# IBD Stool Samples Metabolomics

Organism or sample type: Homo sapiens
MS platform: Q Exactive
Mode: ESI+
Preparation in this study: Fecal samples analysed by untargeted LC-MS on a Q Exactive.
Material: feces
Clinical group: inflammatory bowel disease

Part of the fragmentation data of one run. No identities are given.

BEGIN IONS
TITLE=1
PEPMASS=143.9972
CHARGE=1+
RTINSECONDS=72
84.9599 100
100.1122 12
102.9704 21
114.1154 10
120.0239 4
120.9811 10
122.0195 4
END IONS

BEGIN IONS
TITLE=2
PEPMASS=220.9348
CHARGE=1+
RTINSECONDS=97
58.0656 10
59.9144 6
84.9597 7
90.9767 100
119.0495 16
161.0962 10
198.0013 11
198.9971 8
215.8239 9
215.9220 7
END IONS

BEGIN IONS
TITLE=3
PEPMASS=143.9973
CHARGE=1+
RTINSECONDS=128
72.0811 5
84.9599 100
100.1122 18
102.9704 22
114.1155 18
120.0239 7
120.9811 9
121.9665 6
122.0196 7
END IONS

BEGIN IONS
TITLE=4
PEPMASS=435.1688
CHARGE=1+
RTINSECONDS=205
91.8894 4
149.0239 7
180.1030 4
215.0269 3
220.9357 3
247.0523 100
248.0559 14
249.0493 16
END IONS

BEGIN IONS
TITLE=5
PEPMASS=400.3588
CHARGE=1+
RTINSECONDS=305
55.0547 4
57.0704 7
69.0703 4
71.0860 7
72.0734 3
81.0700 6
83.0861 4
85.1015 4
91.0545 4
91.8886 4
95.0857 6
97.1012 4
101.0600 5
109.1014 4
111.0444 6
115.0869 13
128.9540 4
129.0551 6
138.0816 4
147.0655 7
172.0844 3
183.1025 4
201.1125 6
207.9124 4
241.0873 4
275.1837 4
303.2946 5
306.7017 5
339.2351 5
339.8677 4
383.3286 5
400.3576 100
END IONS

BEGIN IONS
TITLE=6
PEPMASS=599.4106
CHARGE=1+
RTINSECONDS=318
162.0551 81
163.0584 9
190.0504 38
191.0537 4
208.0609 100
209.0642 11
221.1539 6
357.2791 9
END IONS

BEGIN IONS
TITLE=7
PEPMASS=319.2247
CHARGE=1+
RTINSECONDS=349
74.0606 6
76.9257 5
81.0703 7
91.8893 9
95.0858 9
97.0650 13
101.0598 7
109.1016 12
310.3162 6
319.2249 100
END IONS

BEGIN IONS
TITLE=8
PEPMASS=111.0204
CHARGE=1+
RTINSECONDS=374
69.0451 4
70.0654 8
87.0041 39
88.0043 100
89.0020 44
96.0094 3
97.0096 76
98.0073 23
105.0035 3
END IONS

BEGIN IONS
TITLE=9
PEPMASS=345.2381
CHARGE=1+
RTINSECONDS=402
57.0704 2
62.9822 56
74.0604 7
89.0598 3
95.0856 3
97.0649 2
104.9925 5
109.1013 2
345.2379 100
END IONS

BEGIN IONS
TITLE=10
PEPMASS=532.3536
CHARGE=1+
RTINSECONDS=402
81.0701 3
95.0856 4
109.1014 4
119.0859 11
120.9664 100
164.0084 95
281.1726 10
END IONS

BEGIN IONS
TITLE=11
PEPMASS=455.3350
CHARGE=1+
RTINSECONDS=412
69.0702 6
83.0857 6
85.0285 4
93.0699 4
95.0856 8
97.1013 5
105.0702 3
107.0857 5
107.9943 3
109.1014 10
111.1168 4
123.1171 3
124.0684 3
133.1013 3
159.1168 3
165.0912 9
169.1225 8
205.1227 3
238.9942 3
319.8711 3
345.2384 3
421.6576 3
455.3350 100
END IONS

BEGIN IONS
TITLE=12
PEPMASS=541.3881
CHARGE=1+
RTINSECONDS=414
57.0704 6
60.0680 6
69.0703 7
75.0411 6
95.0858 17
133.0865 7
191.0683 7
318.7699 7
411.7385 7
481.2350 7
541.3882 100
END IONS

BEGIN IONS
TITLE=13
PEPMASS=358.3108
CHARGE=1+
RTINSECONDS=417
50.9795 4
52.0543 3
62.0638 4
69.0702 4
81.0701 10
83.0858 6
91.8887 6
92.9645 4
93.0699 9
95.0856 10
97.0650 6
107.0856 10
109.1014 11
116.0708 11
117.8919 3
119.0861 5
121.1014 8
123.0808 5
125.9648 4
133.1015 6
135.1173 10
147.1174 5
149.0963 5
149.1329 6
156.0260 4
158.9815 4
161.1334 4
163.0754 6
163.1477 4
190.0231 4
216.1839 4
245.2271 4
312.2848 4
317.2065 9
346.0355 4
358.3107 100
END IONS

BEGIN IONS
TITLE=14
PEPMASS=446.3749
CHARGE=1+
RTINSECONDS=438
69.0702 5
81.0701 3
95.0856 4
136.0888 3
164.0835 37
165.0914 87
166.0944 11
205.1228 15
428.3652 100
429.3686 37
430.3710 4
END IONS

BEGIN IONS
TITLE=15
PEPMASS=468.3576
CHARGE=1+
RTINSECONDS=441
54.0184 6
69.0701 7
71.0857 7
79.9211 6
89.0599 9
91.8881 8
91.8905 10
93.0700 8
95.0857 10
101.0157 7
102.1318 7
123.1171 15
165.0912 11
171.1988 9
186.0657 13
221.0427 7
283.1761 9
305.2818 10
317.8416 8
468.3573 100
END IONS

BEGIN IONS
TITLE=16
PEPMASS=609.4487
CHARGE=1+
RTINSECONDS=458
63.0101 5
81.0702 6
91.8897 10
96.0182 9
119.8612 6
189.0318 6
201.1253 6
217.1198 12
231.1357 28
257.1879 7
273.1465 18
287.1621 21
316.2017 34
317.2052 8
330.2168 100
331.2202 14
332.2324 6
345.8882 8
360.3686 6
544.1682 6
550.0258 8
609.4494 22
END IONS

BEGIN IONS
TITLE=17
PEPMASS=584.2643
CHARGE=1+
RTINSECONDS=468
50.9378 4
93.0700 6
102.0742 4
219.9577 4
286.1316 15
299.1394 100
300.1436 13
362.9648 4
365.3872 4
373.2520 5
529.4538 4
END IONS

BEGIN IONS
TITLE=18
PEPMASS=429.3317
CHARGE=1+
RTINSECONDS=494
62.9822 4
90.9767 11
158.9642 7
165.0912 2
226.9516 6
429.3318 100
END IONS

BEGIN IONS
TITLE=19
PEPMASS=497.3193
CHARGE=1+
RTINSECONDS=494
62.9822 3
90.9767 17
155.0105 3
158.9642 11
226.9516 14
429.3318 100
430.3351 27
END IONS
